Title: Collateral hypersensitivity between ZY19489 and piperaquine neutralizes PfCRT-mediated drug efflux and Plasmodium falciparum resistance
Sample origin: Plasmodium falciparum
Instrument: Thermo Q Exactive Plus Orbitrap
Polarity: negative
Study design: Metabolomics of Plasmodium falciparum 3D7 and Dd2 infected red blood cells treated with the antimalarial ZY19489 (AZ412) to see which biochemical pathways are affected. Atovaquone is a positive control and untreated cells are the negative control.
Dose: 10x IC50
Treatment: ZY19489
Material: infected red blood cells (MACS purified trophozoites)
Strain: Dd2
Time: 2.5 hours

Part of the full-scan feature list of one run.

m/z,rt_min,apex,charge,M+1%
453.407,21.98,8.5e4,-,-
404.282,21.98,7.8e4,-,-
338.271,21.99,2.6e5,1,20
266.213,21.99,2.2e5,1,18
381.233,21.99,2.0e5,-,-
398.292,22.01,1.1e5,1,25
478.318,22.01,9.7e4,-,-
425.267,22.01,8.1e4,-,-
425.340,22.02,4.8e5,1,25
487.357,22.02,9.8e4,1,29
379.298,22.02,9.7e4,-,-
500.371,22.02,8.4e4,-,-
272.224,22.03,5.3e5,1,16
324.255,22.03,1.3e5,1,24
507.345,22.04,1.0e5,1,33
433.357,22.05,2.8e5,1,27
397.381,22.05,1.5e5,1,23
460.377,22.05,9.2e4,-,-
499.340,22.05,8.7e4,-,-
449.353,22.05,8.6e4,-,-
483.345,22.06,4.3e5,1,27
495.379,22.06,4.0e5,1,28
519.400,22.06,3.1e5,1,27
339.291,22.06,1.3e5,1,19
359.293,22.06,1.2e5,-,-
469.438,22.06,1.2e5,1,31
827.759,22.06,6.9e4,1,47
474.397,22.07,3.8e5,-,-
518.404,22.07,1.4e5,-,-
509.363,22.07,1.4e5,1,31
428.314,22.08,2.1e5,1,22
417.323,22.09,6.5e5,1,26
304.229,22.09,6.4e5,1,20
597.306,22.09,3.1e5,1,29
459.337,22.10,1.7e5,1,30
361.259,22.10,1.0e5,-,-
395.365,22.10,8.9e4,-,-
416.303,22.10,6.8e4,-,-
317.251,22.13,5.3e5,1,17
337.237,22.14,2.5e5,1,20
